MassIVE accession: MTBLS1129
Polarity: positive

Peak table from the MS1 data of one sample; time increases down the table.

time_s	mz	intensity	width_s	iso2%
157	460.836	5.2e3	2	-
157	671.780	5.2e3	2	-
157	663.795	3.6e3	2	-
157	466.251	1.6e4	2	-
157	422.734	1.1e4	2	-
157	279.092	7.7e3	2	-
157	323.821	6.2e3	2	-
157	294.808	4.1e3	3	-
157	229.136	3.9e3	3	-
157	314.607	1.3e4	2	-
157	357.503	7.9e3	2	-
157	236.999	5.0e3	5	-
157	498.782	4.5e3	2	-
157	618.790	4.4e3	2	-
157	513.239	3.3e3	3	-
157	485.224	3.2e3	2	-
157	538.289	3.1e3	2	-
158	470.274	5.2e3	2	-
158	517.771	4.7e3	2	-
158	498.532	4.2e3	3	-
158	664.704	3.5e3	2	-
158	450.590	3.4e3	2	-
158	535.748	3.3e3	2	-
158	278.024	3.0e3	3	-
158	587.584	7.9e3	2	-
158	404.737	6.4e3	2	-
158	470.074	5.7e3	2	-
158	218.148	6.8e3	3	-
158	404.484	5.7e3	2	-
158	470.471	4.8e3	2	-
158	425.487	4.6e3	2	-
158	425.740	4.5e3	2	-
158	496.756	4.5e3	2	-
158	177.137	4.0e3	5	-
158	333.701	3.8e3	2	-
158	475.987	2.9e3	2	-
159	494.775	4.6e3	3	-
159	539.488	4.4e3	2	-
159	724.357	2.9e3	2	-
159	190.090	4.9e3	2	-
